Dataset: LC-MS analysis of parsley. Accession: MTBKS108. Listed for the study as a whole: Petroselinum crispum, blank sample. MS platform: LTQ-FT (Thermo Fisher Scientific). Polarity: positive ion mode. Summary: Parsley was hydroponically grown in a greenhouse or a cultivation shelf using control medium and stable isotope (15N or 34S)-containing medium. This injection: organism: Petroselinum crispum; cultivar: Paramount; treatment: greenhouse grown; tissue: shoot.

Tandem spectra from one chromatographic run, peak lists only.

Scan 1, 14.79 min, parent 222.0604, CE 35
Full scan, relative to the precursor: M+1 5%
s (over 40%) | 186.7839
m (10 to 40%) | 204.0393
w (up to 10%) | 112.9666 168.9461 204.8664

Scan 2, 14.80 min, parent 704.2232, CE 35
s (over 40%) | 364.9616 520.9393
m (10 to 40%) | 219.0656 286.9214 347.1458 668.4523
w (up to 10%) | 269.1445 303.2095 319.1660 329.1108 362.1720 450.8492 451.4636 487.1447 500.0461 568.9582 614.8364 651.1780 685.9098

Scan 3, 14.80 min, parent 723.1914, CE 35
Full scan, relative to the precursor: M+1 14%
s (over 40%) | 440.9646 454.9991 481.3015 541.1146 561.2053
m (10 to 40%) | 379.3082 500.9793 587.1795 704.8345

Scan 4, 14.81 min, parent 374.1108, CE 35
s (over 40%) | 212.0079 356.2132
m (10 to 40%) | 194.1939 312.2278 321.1208 328.0893
w (up to 10%) | 209.0556 255.0602 258.2195 299.0718 309.0617 338.1042 357.1178 364.6654 365.3011

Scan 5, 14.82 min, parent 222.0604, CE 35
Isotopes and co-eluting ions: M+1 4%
s (over 40%) | 112.9525 168.9564 204.0168 204.9088
w (up to 10%) | 142.9419 151.9470 184.8718

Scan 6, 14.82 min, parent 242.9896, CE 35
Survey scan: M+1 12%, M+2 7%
s (over 40%) | 197.0941 223.9834 225.0447
m (10 to 40%) | 83.9999 85.0353 128.1356 129.1048 131.9385 145.1360 196.0478 198.0523
w (up to 10%) | 144.0616 157.9410 180.9376 182.9804 188.8951 214.1014

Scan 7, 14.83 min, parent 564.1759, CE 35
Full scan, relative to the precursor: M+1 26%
s (over 40%) | 360.0233 413.0115 414.2284
m (10 to 40%) | 310.3280 311.6809 324.9335 331.2535 342.1020 371.8903 377.2194 396.0687 397.1160 401.9754 415.1608 430.0107 435.1390 453.1553 458.0671 465.9556 489.0417 545.3057 546.5827

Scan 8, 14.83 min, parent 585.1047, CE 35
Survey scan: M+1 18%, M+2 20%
s (over 40%) | 381.2095 423.0519 567.0579
m (10 to 40%) | 304.9941 392.8603 402.9844 405.1193 408.9642 411.1965 439.2036 450.9697 454.8944 456.2518 488.4926 493.1362 505.3081
w (up to 10%) | 243.1850 352.4301 363.1119 465.9899 493.9839 523.0463

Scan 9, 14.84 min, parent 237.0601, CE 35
s (over 40%) | 166.1198 190.9491 218.9988
m (10 to 40%) | 167.0208 179.1065 180.1554 192.1069 220.0200
w (up to 10%) | 107.8523 130.9937 132.9655 150.9586 173.0495 176.9264 182.8777 189.0094 192.9585 195.0990 208.9215 223.1058

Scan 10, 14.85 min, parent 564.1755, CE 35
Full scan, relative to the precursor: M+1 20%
s (over 40%) | 360.0820 413.1955
m (10 to 40%) | 188.9523 222.0122 252.7861 288.7243 358.1568 361.1440 387.3006 390.0992 414.0290 414.8439 435.1154 453.1890 458.4447 472.7567 545.0020 546.2298
w (up to 10%) | 296.2343 366.8105 378.3188 401.8764

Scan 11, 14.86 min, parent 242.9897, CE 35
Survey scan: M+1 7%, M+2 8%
s (over 40%) | 197.0538 224.9990
m (10 to 40%) | 83.9394 127.9747 129.0643 132.0536 144.0077 145.0346 196.0022 198.1465 224.0059
w (up to 10%) | 84.9887 157.9244 199.0016 206.9270 225.9842

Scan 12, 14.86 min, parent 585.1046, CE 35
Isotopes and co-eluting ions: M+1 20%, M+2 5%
s (over 40%) | 381.1708 422.8549
m (10 to 40%) | 303.0045 350.7624 393.1597 405.1196 411.1293 455.0356 480.9803 493.0595 523.1335 567.1096
w (up to 10%) | 297.2324 321.1855 332.9584 334.9436 358.3194 391.0266 404.1451 452.2661 456.0937 505.0673

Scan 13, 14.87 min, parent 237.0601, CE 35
s (over 40%) | 166.0547 191.0526 219.0096
m (10 to 40%) | 150.9042 167.1725 180.0617 183.0201 206.8224 209.0355 221.1423
w (up to 10%) | 123.1519 131.0788 149.1882 169.8335 177.0696 178.9708 181.2253 192.0753 205.0193 220.0152

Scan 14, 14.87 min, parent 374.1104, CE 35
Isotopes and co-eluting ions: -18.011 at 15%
s (over 40%) | 194.0397 212.1304 356.1009
m (10 to 40%) | 150.0322 255.1404 292.6896 299.0182
w (up to 10%) | 163.9878 240.0276 258.0027 269.1885 282.7360 311.8359 328.3057 330.1191 336.0298 338.1745 338.9250 357.1353

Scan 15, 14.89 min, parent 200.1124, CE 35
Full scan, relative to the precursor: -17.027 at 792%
s (over 40%) | 181.9830
m (10 to 40%) | 126.0677
w (up to 10%) | 122.0628 152.0685 154.0980 170.0669 172.0349 183.0360

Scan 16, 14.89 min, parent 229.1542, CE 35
s (over 40%) | 142.0815
m (10 to 40%) | 69.9490
w (up to 10%) | 113.9592 124.0301 170.1285 211.1450

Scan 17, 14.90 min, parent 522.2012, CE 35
s (over 40%) | 318.0584 324.8940 503.7653
m (10 to 40%) | 162.8932 259.1204 272.2367 319.2275 329.8148 343.1631 349.7938 355.2435 359.1487 360.3977 369.9407 375.0816 376.0731 390.3083 418.0800 423.9997 468.1370 478.2094 505.4390

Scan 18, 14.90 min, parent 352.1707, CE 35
s (over 40%) | 334.0811
m (10 to 40%) | 223.0306 231.0775 233.0937 262.0156 305.9942 342.9223
w (up to 10%) | 129.8418 175.9881 190.0088 256.1310 260.9786 276.0220 293.1477 304.9817 309.1043 311.2564 315.9333 324.0746 325.4027 334.8923

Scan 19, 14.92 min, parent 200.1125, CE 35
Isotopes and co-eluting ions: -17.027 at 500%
s (over 40%) | 181.8893
m (10 to 40%) | 153.9945
w (up to 10%) | 122.0458 126.0112 155.9018 164.0889 172.0374

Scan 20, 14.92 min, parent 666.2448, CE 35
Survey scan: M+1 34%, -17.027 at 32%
s (over 40%) | 648.6614
m (10 to 40%) | 324.8665 462.2318
w (up to 10%) | 246.0143 365.1111 421.1895 422.1086 543.1444 600.8036 631.2275

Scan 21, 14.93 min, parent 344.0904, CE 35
s (over 40%) | 269.1032 326.0775
w (up to 10%) | 225.0951

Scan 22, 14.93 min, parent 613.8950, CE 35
s (over 40%) | 355.1511 484.2377
m (10 to 40%) | 414.9575 421.2037 481.3573 485.3862 595.3250 596.2538
w (up to 10%) | 334.9687 356.0197 363.0478 386.9738 410.2847 452.0299 553.0214 570.4412 582.0264

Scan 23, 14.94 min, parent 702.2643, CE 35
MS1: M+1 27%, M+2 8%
s (over 40%) | 568.9344
m (10 to 40%) | 359.3967 433.1478 435.0634 493.3605 513.1062 532.1389 539.2997 605.2079 684.7585
w (up to 10%) | 245.1282 361.3317 367.0033 397.0259 414.7715 475.2817 490.9363 503.3502 510.9152 551.1854 556.2395 599.0568

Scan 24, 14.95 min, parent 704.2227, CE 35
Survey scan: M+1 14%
s (over 40%) | 218.9538 347.0293 364.9913
m (10 to 40%) | 287.0719 303.0017 328.9423 362.0795 450.7137 520.7883 533.2236 538.8001
w (up to 10%) | 243.0809 322.1809 457.0777 492.2525 503.2733 523.9390 614.9965 650.0954 650.9321 686.0253 686.9393

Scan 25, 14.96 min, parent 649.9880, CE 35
s (over 40%) | 272.2745 305.1184 308.0933 325.1330 368.0176 396.7990 550.2527 562.8425 593.5900

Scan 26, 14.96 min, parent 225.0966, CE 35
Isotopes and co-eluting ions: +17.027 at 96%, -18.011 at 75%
s (over 40%) | 206.9442
m (10 to 40%) | 104.9929 147.0480 165.0177 179.0184 208.1354 209.0638
w (up to 10%) | 99.9812 110.9943 148.9253 162.9690 181.0336 183.0034 184.0135 189.0083 190.0267 196.8906

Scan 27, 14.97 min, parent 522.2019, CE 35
s (over 40%) | 162.9315 324.8455 343.0433 486.8557 503.8351 504.5684
m (10 to 40%) | 180.9249 261.2193 264.1613 272.0734 317.8702 330.1118 341.9598 351.0906 374.9717 418.2632 421.0787 424.1055 433.2712 486.1813 505.2512
w (up to 10%) | 426.0005

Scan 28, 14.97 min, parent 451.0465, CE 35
s (over 40%) | 359.0953 391.0525 433.0142
m (10 to 40%) | 276.9265 317.1712 353.0455 389.1747
w (up to 10%) | 204.1276 270.7809 287.2796 288.1174 300.9821 307.0215 361.2511 375.9978 383.2603 407.2403 421.2847

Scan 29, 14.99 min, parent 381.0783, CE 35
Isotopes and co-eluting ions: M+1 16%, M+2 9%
s (over 40%) | 200.9897 218.9622 319.0081 362.9882
m (10 to 40%) | 251.1474 252.0022 290.9663
w (up to 10%) | 161.8369 178.9885 233.0009 247.0920 258.9070 261.0602 290.3488 305.3713 321.0873 344.8411 351.1885

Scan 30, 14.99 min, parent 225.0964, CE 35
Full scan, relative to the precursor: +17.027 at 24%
s (over 40%) | 207.0045
m (10 to 40%) | 104.9333 147.0555 179.1376 196.9570 208.0709 208.9434
w (up to 10%) | 99.0140 148.9662 162.8575 167.1085 180.9959 184.0411 188.9345 215.8751

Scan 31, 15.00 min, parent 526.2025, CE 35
s (over 40%) | 273.1639 300.2958 304.1428 331.9759 350.3596 354.7877 363.7249 379.2296 381.2061 398.1251 428.2741
m (10 to 40%) | 243.9583 299.3675 319.1249 332.8676 336.6862 364.7501 397.0582 421.9728 481.4462 485.1721 508.3203

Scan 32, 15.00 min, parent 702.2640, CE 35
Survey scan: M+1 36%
s (over 40%) | 537.1940 568.7509 684.9295
m (10 to 40%) | 329.3375 450.7250 479.3012 498.3643 503.3344 513.2015 520.9858 528.9976 551.3018 590.3221 671.2980
w (up to 10%) | 419.1350 436.8428 481.1186 511.3805 527.6544 641.4030 658.3532

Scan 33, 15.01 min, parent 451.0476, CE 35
s (over 40%) | 358.9800 391.1719 433.0511
m (10 to 40%) | 244.9454 289.1138 301.1406 317.0273 346.9410 353.1425 360.2757 369.9508 375.8993 432.0514
w (up to 10%) | 271.2228 291.1262 315.0419 329.0952 354.9906 388.8853 406.8676 415.2086 419.2400

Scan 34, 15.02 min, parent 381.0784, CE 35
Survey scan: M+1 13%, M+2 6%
s (over 40%) | 200.9868 219.0238 251.0553 319.0665 362.9179
m (10 to 40%) | 290.9270 344.9678
w (up to 10%) | 265.0372 273.1092 304.9706 306.2158

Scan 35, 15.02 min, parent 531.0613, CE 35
s (over 40%) | 396.9895
m (10 to 40%) | 276.9207 306.9716 336.7891 351.0010 369.0808
w (up to 10%) | 308.8314 512.7813

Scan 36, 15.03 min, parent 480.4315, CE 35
s (over 40%) | 318.0271 362.8174 462.0294
m (10 to 40%) | 178.8853 200.8767 274.1679 305.2751 334.3754 342.1500 360.2650 363.8184 381.8778 405.2290 460.1989 462.8525
w (up to 10%) | 300.1731 303.7423 306.2313 332.1627 345.0537 413.9190 448.4118

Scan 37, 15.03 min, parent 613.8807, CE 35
s (over 40%) | 355.1400 451.5399 484.1175
m (10 to 40%) | 209.0118 271.0284 287.2054 347.9922 356.2477 386.7220 401.9753 409.4782 421.9144 438.8065 467.2360 481.1304 482.3282 485.3185 509.3734 583.7484 595.1068 597.7337
w (up to 10%) | 416.2419

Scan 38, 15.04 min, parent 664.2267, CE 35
s (over 40%) | 364.9903 524.0532 542.0886 628.5680
m (10 to 40%) | 232.0157 322.9846 364.3248 438.3061 460.6638 496.3776 566.2983 607.2724 626.0478 627.6050 646.5549
w (up to 10%) | 186.1326 211.0280 265.0806 307.2624 320.9169 459.4043 559.2886

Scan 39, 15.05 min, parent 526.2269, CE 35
s (over 40%) | 300.2793 365.2422 392.1696 397.0081 508.1830
m (10 to 40%) | 318.1432 320.2441 334.0389 341.0652 350.0472 350.9825 351.9969 354.2577 364.0901 379.2173 383.9372 393.9834 394.6842 403.9448 405.0363 490.5279 495.6942

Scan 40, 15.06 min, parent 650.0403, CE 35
s (over 40%) | 521.1750 581.8703 606.6335
m (10 to 40%) | 458.2791 461.9630 487.9499 558.0436 575.1847 632.2398

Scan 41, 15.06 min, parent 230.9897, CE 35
s (over 40%) | 142.0675 143.0269 159.0032 212.1892 212.9781 214.0333
m (10 to 40%) | 70.0139 110.9551 129.9680 139.9988 146.9943 171.1436 184.0826 185.0155 203.0608
w (up to 10%) | 125.0501 143.8860 169.0233 170.0378 186.9755 189.0556 194.2138

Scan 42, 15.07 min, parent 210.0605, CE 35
s (over 40%) | 192.9336
w (up to 10%) | 174.9642

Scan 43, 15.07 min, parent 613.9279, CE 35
s (over 40%) | 355.1143 481.4082 484.2195 485.2064 515.2181 595.1068 596.1559
m (10 to 40%) | 253.0679 409.2348 421.0691 424.8024 429.3386 434.0053 439.0159 439.9476 479.5520 493.9126 505.2318 512.2398 539.1672 546.9920 597.1750

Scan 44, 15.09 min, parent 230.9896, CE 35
s (over 40%) | 158.9819 213.0607 214.1542
m (10 to 40%) | 110.9912 129.9989 142.0026 143.1219 170.0042 171.0407 183.9611 184.9517 211.9495
w (up to 10%) | 70.0962 113.9442 125.0668 144.0837 147.0361 152.0925 168.0838 169.0106 186.8402 202.9844

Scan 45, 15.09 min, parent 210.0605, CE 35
s (over 40%) | 192.8408
w (up to 10%) | 174.9818

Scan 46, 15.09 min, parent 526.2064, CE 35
s (over 40%) | 333.8769 397.1460 427.6840 508.3423
m (10 to 40%) | 169.0411 269.1199 274.0273 299.9754 328.0306 346.2336 350.2686 352.2740 355.1355 361.3292 363.7536 365.1142 392.0200 422.1660 429.4810 430.3066 494.9711 509.3428

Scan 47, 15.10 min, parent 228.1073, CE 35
s (over 40%) | 210.1002
m (10 to 40%) | 83.9885
w (up to 10%) | 85.0069 166.0037 182.1750 192.0126 192.9607 200.0858

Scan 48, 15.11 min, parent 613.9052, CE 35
s (over 40%) | 355.0608 484.1430
m (10 to 40%) | 201.1180 204.1415 266.7676 268.9349 271.0070 348.8142 356.3827 368.9558 398.0782 438.9791 439.8022 443.2455 467.3707 481.2869 485.4219 516.1866 521.8876 595.2203 596.2414
w (up to 10%) | 420.9985

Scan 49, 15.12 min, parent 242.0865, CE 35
s (over 40%) | 196.0502
m (10 to 40%) | 83.9830 128.0028 144.1074 197.0771
w (up to 10%) | 129.0719 168.0958 213.0766 224.0918

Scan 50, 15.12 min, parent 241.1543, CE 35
s (over 40%) | 196.0625
m (10 to 40%) | 83.9438 128.0015 144.0956
w (up to 10%) | 168.1259 213.1974 223.1090

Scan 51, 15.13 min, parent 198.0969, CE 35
s (over 40%) | 68.9506 80.9089 83.0171 92.9132 95.0334 96.8783 106.9939 111.0450 180.1331
m (10 to 40%) | 66.9081 71.9559 78.9401 84.9841 85.9966 99.9574 114.0308 120.9286 125.0176 128.0257 152.0065 162.9826 181.1113

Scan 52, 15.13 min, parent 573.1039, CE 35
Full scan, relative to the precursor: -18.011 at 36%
s (over 40%) | 381.0409 411.0061 438.9903 453.2251 537.0283 555.0706
m (10 to 40%) | 392.9201 397.0943 398.9609 489.0414 501.2722 519.1922 543.0105
w (up to 10%) | 278.6956 306.8167 348.9302 350.9750 378.0821 435.0709 469.4496 475.0961 493.0428

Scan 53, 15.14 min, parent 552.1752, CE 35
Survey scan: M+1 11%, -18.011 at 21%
s (over 40%) | 375.9310 377.9079 379.1117 381.3315 418.1442 422.9276 533.2176 534.1408
m (10 to 40%) | 345.0862 353.0007 356.8105 357.7707 359.3344 370.3026 372.2529 387.0409 417.1476 420.1901 433.2599 436.4802 498.0480 503.9422

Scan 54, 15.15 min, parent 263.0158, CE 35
s (over 40%) | 217.0894 245.0618
m (10 to 40%) | 173.0946 227.1254 227.9496 244.2746 246.0600
w (up to 10%) | 134.0303 147.0227 164.8422 190.8389 203.2465 207.1106 219.1371 233.1319 234.9336

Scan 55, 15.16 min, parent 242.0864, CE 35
s (over 40%) | 196.0608
m (10 to 40%) | 84.0105 127.9784 144.1425 197.0598
w (up to 10%) | 98.0572 129.0000 213.1683 224.0685

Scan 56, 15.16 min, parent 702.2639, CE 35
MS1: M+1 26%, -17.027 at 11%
s (over 40%) | 512.2819
m (10 to 40%) | 375.7307 493.4367 521.8676 535.2211 536.2638 568.0234 580.2956 640.6392 683.8784
w (up to 10%) | 447.6852

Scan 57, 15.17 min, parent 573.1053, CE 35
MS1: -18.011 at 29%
s (over 40%) | 411.0604 438.9529 537.1942 555.2014
m (10 to 40%) | 381.0905 393.0787 396.9487 398.9987 453.1859 489.2567 554.5889
w (up to 10%) | 279.1545 332.7535 336.0800 341.4016 351.0367 360.1451 426.1158 440.0493 462.1863 519.1870 542.9075

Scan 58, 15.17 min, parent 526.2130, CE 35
s (over 40%) | 379.1459 397.2759 427.9604 467.0197 508.1223
m (10 to 40%) | 232.1510 244.0735 305.1127 321.9922 333.1243 336.3681 345.0958 349.2630 354.8953 364.0441 373.7526 382.0271 399.9818 422.4651 482.0706 482.6711 488.1421

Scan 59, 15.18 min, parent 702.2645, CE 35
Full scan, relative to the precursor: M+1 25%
s (over 40%) | 419.1866 535.4448 536.2984 568.3959 658.1932 684.2865
m (10 to 40%) | 403.1996 407.6839 422.1883 465.2372 474.3430 492.1136 510.0992 604.3598

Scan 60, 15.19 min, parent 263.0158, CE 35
s (over 40%) | 245.0764
m (10 to 40%) | 217.1799 227.2166 228.0628 234.8325 244.2532 245.9339
w (up to 10%) | 172.9179 203.1447 218.1768

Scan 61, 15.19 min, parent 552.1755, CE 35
s (over 40%) | 360.1520 369.3945 377.7147 422.9460 436.2085 448.1035 490.0181 519.8843
m (10 to 40%) | 253.9723 302.2259 314.9680 336.7348 348.1208 371.2613 373.1699 379.9926 419.9594 445.1986 449.9587 452.0220 502.2007 534.9584

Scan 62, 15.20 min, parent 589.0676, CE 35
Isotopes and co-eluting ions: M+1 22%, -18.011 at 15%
s (over 40%) | 409.1143 426.9785
m (10 to 40%) | 277.0204 306.8381 367.0493 390.9974 397.0536
w (up to 10%) | 319.0606 336.9713 570.9308

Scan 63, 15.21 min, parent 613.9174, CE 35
s (over 40%) | 484.2122 595.4304
m (10 to 40%) | 200.8105 235.2375 286.9797 355.1573 361.9478 368.1930 394.0491 402.3093 409.7902 421.0577 440.5224 452.1124 478.2659 481.1032 482.2736 509.6693 511.2499
w (up to 10%) | 318.9352 523.1871 578.1607
